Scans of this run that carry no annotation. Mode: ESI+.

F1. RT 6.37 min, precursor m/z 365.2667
m/z Abund
135.1131 7
184.0766 5
199.1376 6
218.0782 6
227.1785 5
227.9397 4
243.1988 7
253.1424 8
266.2444 5
301.1249 4
317.0365 5
323.2475 6
325.1067 5
341.2526 4
347.3136 6
360.2627 5
360.9228 4
362.4106 4
365.2668 100

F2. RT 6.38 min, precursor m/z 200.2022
m/z Abund
83.0835 7
97.1037 12
102.9490 6
117.9550 6
133.9689 5
135.9666 5
139.9787 6
140.0689 6
155.9692 7
156.9786 5
159.9469 10
169.0547 5
179.0167 6
200.2034 100

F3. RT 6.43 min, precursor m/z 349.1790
m/z Abund
89.0579 9
99.0848 5
118.9217 5
133.0990 8
136.1094 8
147.0458 9
148.1167 5
156.9319 7
196.8999 8
246.9331 6
258.1945 6
291.1155 7
301.1429 6
307.1110 7
307.2147 5
311.9193 8
322.9853 7
338.0597 7
347.2497 6
347.3260 10
349.1791 100

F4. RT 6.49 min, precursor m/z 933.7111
m/z Abund
337.2071 10
343.2231 27
355.2174 45
356.2191 8
373.2281 34
374.2295 7
635.4577 100
636.4618 38
637.4615 7
641.4753 5

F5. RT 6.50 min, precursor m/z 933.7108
m/z Abund
337.2074 12
343.2243 20
355.2190 46
356.2219 8
373.2280 37
374.2323 6
635.4583 100
636.4620 41
637.4604 9
641.4803 5

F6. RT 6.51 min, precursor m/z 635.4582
m/z Abund
82.9128 3
337.1056 27
337.2049 17
338.1117 7
338.1895 3
343.2218 3
355.1808 6
355.2179 100
356.2232 19
357.2137 4
373.2282 96
374.2341 23
635.4571 98

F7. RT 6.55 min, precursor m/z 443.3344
m/z Abund
85.0259 6
136.0764 8
143.0490 10
145.0986 6
149.1022 9
161.1265 11
182.0797 8
189.1610 7
199.1518 7
205.1959 6
206.9431 9
253.0243 9
266.1554 10
273.1779 9
295.2274 11
317.9802 6
326.8065 7
333.2761 10
341.1438 13
355.2650 7
397.0314 8
397.0832 12
404.2382 7
405.0561 7
412.2780 7
430.2444 7
441.3354 11
443.3302 100

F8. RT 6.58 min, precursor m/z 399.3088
m/z Abund
85.0083 5
85.0289 19
117.9953 6
129.1037 5
134.0411 7
156.9645 6
169.1003 5
174.1367 5
179.0416 6
189.1282 8
190.9664 5
211.0812 8
233.1250 8
260.2311 8
274.0234 5
275.0495 7
316.1800 5
332.8994 7
337.1113 5
346.9951 11
355.2134 6
358.8429 6
360.3410 10
361.9179 6
366.9998 6
384.3528 10
397.2474 6
399.3103 100

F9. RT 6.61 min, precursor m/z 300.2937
m/z Abund
81.0717 8
83.0829 5
95.0862 5
107.0889 7
111.1189 7
125.1312 6
133.1035 9
137.0590 7
137.0964 4
141.1286 5
152.9939 7
163.1431 5
185.0315 5
185.1550 5
190.9439 5
193.1615 4
204.1465 7
207.1866 4
221.1084 6
253.2677 5
278.1608 7
281.2344 8
282.2804 12
284.2630 6
292.0887 4
294.9125 5
298.0028 5
300.2923 100

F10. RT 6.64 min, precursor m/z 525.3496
m/z Abund
86.0998 9
88.0379 15
104.1085 16
106.0522 9
135.1088 9
182.9650 8
184.0742 50
199.0560 7
211.1351 9
231.0840 7
244.1725 7
269.0534 8
289.0426 11
308.2847 7
313.1099 8
340.2924 13
341.3009 35
342.3099 8
353.3112 10
433.2689 8
461.2366 8
464.1107 9
505.9059 10
508.3116 11
511.5905 9
522.3498 16
523.3748 20
525.3515 100

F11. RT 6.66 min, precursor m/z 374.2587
m/z Abund
81.0689 4
93.0181 2
93.0725 3
95.0830 6
112.0297 4
119.0820 4
121.0341 4
131.0010 7
135.1164 4
137.1364 6
148.1191 3
149.0112 14
167.0261 3
197.1236 10
206.1230 5
223.0535 3
225.0916 3
227.0504 4
243.1425 8
245.2287 3
246.2353 2
263.2379 7
264.1582 2
319.1961 5
337.2055 39
338.2106 7
346.2780 3
374.2593 100

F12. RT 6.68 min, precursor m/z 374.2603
m/z Abund
83.0896 31
85.0279 20
93.0722 17
98.1073 36
107.0748 36
111.0061 26
112.0279 18
119.0844 21
131.0021 43
132.0888 18
149.0083 35
161.0710 20
175.1522 39
195.1301 31
197.1986 18
206.1358 38
221.1100 25
245.2286 31
259.1231 17
263.2340 24
282.1498 17
319.1877 16
329.0227 14
337.1807 16
337.2070 67
338.2100 32
361.7009 21
374.2597 100

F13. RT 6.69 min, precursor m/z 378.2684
m/z Abund
80.9480 27
113.0949 26
118.0541 31
141.9083 20
144.9930 33
157.0461 28
191.0113 23
195.1332 24
210.9659 21
229.0913 45
250.1075 22
264.2584 19
285.1019 39
331.2369 46
332.9981 21
337.2059 66
341.9392 33
354.9529 23
357.2275 16
358.2760 23
376.1963 23
376.3168 45
378.2679 100

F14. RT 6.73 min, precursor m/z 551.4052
m/z Abund
83.0843 9
95.0889 9
99.0837 6
148.9943 7
167.0223 14
205.0768 6
210.9604 6
235.1508 9
243.1405 6
245.0899 6
255.1384 7
263.2270 7
319.2022 6
337.1722 8
337.2073 21
373.6614 7
374.2591 100
374.7601 59
374.9558 9
375.2654 28
375.7365 10
375.7679 9
377.2629 7
394.7750 6
435.2374 8
499.3100 6
504.2517 10
551.4009 15

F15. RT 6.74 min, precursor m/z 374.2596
m/z Abund
81.0673 2
88.0780 3
91.0541 2
93.0694 4
95.0843 5
99.0764 3
131.0060 6
137.0701 2
149.0133 18
163.1532 2
167.0222 8
175.1588 2
189.1664 2
195.1269 3
197.1198 3
197.8062 2
243.1269 2
245.1413 2
245.2305 3
263.2371 9
264.2421 3
273.1123 2
319.1953 15
320.1972 4
337.2030 28
338.2078 11
355.2193 2
374.2600 100

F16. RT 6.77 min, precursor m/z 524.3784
m/z Abund
83.0846 4
88.0394 4
106.0517 12
111.0032 3
124.9995 5
151.0135 3
156.0772 3
162.9987 4
184.0735 100
185.0761 8
258.1001 3
315.1057 3
341.3029 17
394.9638 3
411.2074 3
421.2647 6
449.3595 3
508.2944 5
522.1475 4
522.3544 14
524.3770 32

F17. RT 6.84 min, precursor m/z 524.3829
m/z Abund
123.1159 4
125.0016 17
155.0083 5
163.0193 3
184.0741 100
185.0711 9
210.1866 4
221.1333 3
258.1116 3
339.2900 5
341.3069 11
342.3085 4
361.1193 3
435.0528 3
520.8704 3
522.2059 4
522.3565 5

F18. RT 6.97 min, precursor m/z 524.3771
m/z Abund
88.0396 5
95.0865 8
104.1099 32
105.1088 12
125.0038 8
128.9517 5
155.0150 6
166.0613 5
166.1650 6
184.0438 5
184.0731 100
185.0845 10
223.1672 7
341.3099 23
342.3000 5
351.2881 5
371.2619 6
399.0766 6
421.2283 6
477.2159 5
487.1375 5
489.2417 5
506.3716 6
507.1525 5
507.3773 7
508.3142 5
522.2568 9
524.3760 63

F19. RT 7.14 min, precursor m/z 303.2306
m/z Abund
109.1019 4
144.1065 5
147.0503 3
155.1044 4
159.1158 3
177.1631 3
257.1144 3
271.1158 5
276.9315 6
280.9109 4
299.1584 4
299.6752 8
301.0797 5
303.2290 100

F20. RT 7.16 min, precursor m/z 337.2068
m/z Abund
119.0576 46
131.0002 80
140.9803 38
146.9965 46
156.9649 48
167.0232 92
170.0260 64
170.9991 88
174.9886 96
180.9524 74
181.0301 44
184.9915 44
189.0085 36
191.0063 44
191.0390 56
195.0679 42
197.0401 88
198.9727 48
210.0126 42
223.0516 54
225.0465 100
239.0603 36
255.0703 48
265.2639 60
279.0842 56
283.0593 48
287.1472 56
335.1883 40

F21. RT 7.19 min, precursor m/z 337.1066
m/z Abund
103.0761 3
109.0025 6
120.0820 5
148.0883 3
154.9986 3
165.0218 3
176.9862 3
189.0070 8
201.0250 5
207.1043 4
247.0530 4
251.1000 4
277.2146 4
281.1109 3
290.8932 4
319.1884 4
335.3985 4
337.1040 100

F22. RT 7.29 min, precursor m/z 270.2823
m/z Abund
83.0233 5
86.9657 6
88.0744 14
102.0956 14
130.1276 9
230.1900 9
233.2286 6
254.2534 5
264.9868 7
270.2795 100

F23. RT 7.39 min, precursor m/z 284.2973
m/z Abund
80.9476 6
83.0840 5
85.0974 6
130.1105 4
135.1076 6
158.9980 5
163.1495 8
195.1689 6
222.1957 5
240.2513 12
242.2538 15
243.2087 8
284.2992 100

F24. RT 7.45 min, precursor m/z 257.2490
m/z Abund
75.0425 6
83.0404 5
83.0847 7
84.0812 7
87.0456 7
89.0600 9
97.0999 12
103.0722 7
117.0890 6
125.0996 5
126.0970 5
135.1199 12
139.1139 7
149.1328 7
155.1444 4
160.1433 5
173.1525 5
179.1441 7
181.1518 6
231.0537 7
240.2869 7
252.9988 3
257.2487 100

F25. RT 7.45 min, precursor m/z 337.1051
m/z Abund
80.9484 2
107.9702 2
113.0960 3
171.8014 3
217.1170 4
236.9364 2
254.8338 3
264.2717 4
293.0396 3
303.3068 2
308.8987 2
313.2115 5
314.2036 3
321.3301 3
326.9102 3
331.2166 13
332.2218 5
335.2286 4
337.1058 100

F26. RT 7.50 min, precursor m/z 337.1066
m/z Abund
101.0235 4
107.9631 4
143.1610 6
169.0240 6
177.0073 3
184.8862 7
206.8920 3
226.8980 3
249.9554 3
276.1121 4
308.8915 4
314.2020 5
335.2006 4
335.2357 4
337.1059 100

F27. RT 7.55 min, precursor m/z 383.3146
m/z Abund
80.9508 7
82.0657 6
82.9433 12
95.0874 7
125.0601 9
142.9808 4
147.1199 5
148.1140 6
233.9477 8
266.2748 4
294.8616 6
296.9015 5
307.2405 8
308.0812 5
324.2209 8
324.3301 6
336.8877 6
340.1744 4
341.1852 6
372.3220 13
381.3341 15
383.3134 100

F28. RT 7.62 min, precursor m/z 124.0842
m/z Abund
84.9613 4
115.9646 4
124.0870 100

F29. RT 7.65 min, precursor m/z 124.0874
m/z Abund
116.9706 4
124.0869 100

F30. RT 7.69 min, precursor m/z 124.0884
m/z Abund
76.7967 4
124.0870 100

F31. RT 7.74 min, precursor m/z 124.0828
m/z Abund
83.0601 3
111.9518 3
124.0867 100

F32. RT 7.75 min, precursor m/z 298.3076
m/z Abund
83.0886 33
136.1205 17
149.1356 17
197.1963 20
243.2506 16
256.2619 100
257.2223 15
257.2518 24
257.8578 14
260.0321 18
262.9103 35

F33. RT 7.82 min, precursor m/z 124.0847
m/z Abund
84.9384 3
124.0880 100

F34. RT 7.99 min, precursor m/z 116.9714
m/z Abund
74.9355 54
85.0410 37
92.9477 100
94.9419 37
101.0582 43
108.0652 27
110.9599 64
116.9718 94

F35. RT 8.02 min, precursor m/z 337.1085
m/z Abund
111.1046 4
128.1145 3
184.8802 4
225.8203 4
242.8557 4
277.1263 3
291.1089 4
315.8681 3
317.2897 4
335.1643 4
335.2177 3
337.1036 100

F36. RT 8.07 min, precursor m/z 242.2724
m/z Abund
97.0640 100
184.8885 76
200.0866 86
203.1419 100

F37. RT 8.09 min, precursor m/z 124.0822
m/z Abund
115.9638 95
116.9692 100

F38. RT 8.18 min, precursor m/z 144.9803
m/z Abund
104.0492 4
117.9783 4
118.0822 7
121.9664 100
122.9691 5
123.9627 4
131.9603 13
144.9832 21

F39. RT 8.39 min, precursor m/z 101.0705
m/z Abund
98.0082 8
101.0710 100

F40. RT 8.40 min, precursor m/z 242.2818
m/z Abund
85.1004 13
123.0902 5
158.0750 5
188.0692 5
228.8924 5
242.2834 100

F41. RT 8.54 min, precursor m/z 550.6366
m/z Abund
81.0300 2
90.9747 2
184.8896 2
190.8992 2
216.1049 2
261.1331 2
278.7979 1
282.2816 4
296.3050 2
298.3481 3
304.7193 2
307.2310 2
316.8292 2
321.1448 2
325.0870 2
338.1466 2
340.7734 2
355.9724 2
384.6800 2
384.7381 4
402.7627 2
425.7731 2
434.0841 2
459.4538 2
473.6978 2
548.0325 2
548.1187 2
550.6306 100

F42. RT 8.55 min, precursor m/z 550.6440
m/z Abund
140.0707 23
190.9042 66
226.9552 27
243.9245 27
248.8638 22
282.2762 24
291.1881 24
296.2598 40
296.3352 55
297.3304 28
298.3444 100
301.8968 28
342.2193 25
342.7677 36
344.8624 31
352.8098 39
402.7299 22
415.2916 26
447.7144 25
461.2616 22
461.3058 26
465.7269 33
481.7185 27
504.6611 23
505.6908 30
530.7084 25
535.5257 27
547.4990 33

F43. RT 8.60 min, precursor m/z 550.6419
m/z Abund
111.0797 30
119.0842 23
125.0967 33
125.1153 24
131.9379 27
190.8999 30
282.2770 50
289.1736 40
295.2755 23
296.2609 34
296.3184 36
298.3470 100
299.3491 27
324.8075 40
326.8816 23
336.9454 33
357.0909 24
385.7341 38
386.7923 24
402.7459 24
414.7257 28
415.0793 27
447.6890 28
466.6815 30
472.7394 24
498.9186 28
547.3618 24
549.0737 27

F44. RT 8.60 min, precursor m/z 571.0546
m/z Abund
80.9491 8
175.1156 10
203.1252 11
204.0937 10
226.9669 12
251.2044 8
252.1665 8
264.2703 16
282.2703 8
286.9882 11
300.2891 20
301.2922 10
312.2996 9
313.3150 13
336.9297 10
345.9155 13
361.1474 8
369.7990 12
402.9457 9
408.7628 9
482.7687 13
500.3870 8
567.5728 10
567.8325 11
568.5695 63
569.3226 13
569.4271 10
571.0538 100

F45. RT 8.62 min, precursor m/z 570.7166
m/z Abund
80.9474 10
82.9428 10
95.0849 8
140.0689 5
184.8928 10
200.9515 6
221.1896 5
227.2379 5
232.1087 5
233.1683 5
263.8330 6
282.2614 6
282.2972 9
283.2638 9
284.8094 5
300.2949 29
321.7934 6
336.9199 10
340.3134 8
365.0297 8
399.1656 5
424.7354 6
472.3773 6
526.7064 5
533.0100 5
568.4388 6
568.5597 25
570.7186 100

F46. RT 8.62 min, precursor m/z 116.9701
m/z Abund
74.9353 33
76.9308 24
92.9297 36
92.9484 74
94.9316 37
99.0072 24
110.9518 29
116.9711 100

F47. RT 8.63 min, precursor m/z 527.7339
m/z Abund
80.9459 8
90.0669 8
158.9606 11
184.8877 8
190.9014 100
191.9108 8
206.9262 11
208.9082 6
210.8853 6
271.0064 11
283.9484 7
302.7876 5
320.8369 9
328.0074 7
336.8112 7
346.7888 10
352.9096 8
358.8290 9
361.2643 7
424.8088 6
425.6863 5
429.4342 6
446.7163 22
456.3779 6
464.7175 7
472.2679 7
522.1996 6
525.3510 13

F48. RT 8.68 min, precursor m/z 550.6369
m/z Abund
90.9771 36
117.0901 49
161.1330 54
170.9167 36
175.1288 64
184.8891 59
190.9122 64
223.1426 49
227.1064 38
235.2224 56
251.1794 39
255.1600 43
277.2393 44
282.2802 49
296.3308 38
298.3448 100
299.3537 79
320.2446 57
383.2066 38
387.7912 49
403.7486 52
407.2914 46
419.7816 43
494.0294 52
514.9853 54
530.8711 48
547.3713 70
547.4923 54

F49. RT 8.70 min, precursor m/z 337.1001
m/z Abund
83.0853 5
90.9759 4
219.2080 6
241.2240 4
249.1216 6
296.1600 6
335.2158 9
335.2645 4
337.1030 100

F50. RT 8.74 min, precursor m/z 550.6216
m/z Abund
111.0813 2
118.9700 2
133.0755 2
158.9660 4
175.0750 2
184.8845 2
190.9045 2
212.0068 2
216.9257 3
229.0858 2
250.1507 3
267.0802 3
279.2243 3
296.1275 2
296.9106 2
298.2917 2
298.3492 13
349.8553 2
383.0281 2
430.3730 2
447.3890 2
517.0372 2
530.3495 2
547.3354 2
547.4723 2
548.3715 2
548.5236 3
550.6287 100

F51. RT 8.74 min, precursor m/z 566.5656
m/z Abund
80.9484 9
184.8874 14
188.9269 8
190.9099 10
199.0968 9
254.2840 9
264.2471 8
280.2661 9
281.2940 27
282.2789 100
283.2788 12
284.2894 11
284.9099 9
285.8153 17
294.9638 11
299.3036 25
300.3030 10
309.3171 8
310.3087 70
311.3148 24
326.6547 9
327.2944 9
327.3393 19
328.1503 11
328.3281 10
374.8747 10
563.3660 12
566.5697 33

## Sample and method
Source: Homo sapiens
MS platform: impact
Extract: ethanol-water (9:1)
Material: feces
Clinical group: healthy
Time: day 18
Method: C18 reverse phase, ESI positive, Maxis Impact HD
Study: Malawi Legume Study
Tags: Stool, metabolomics
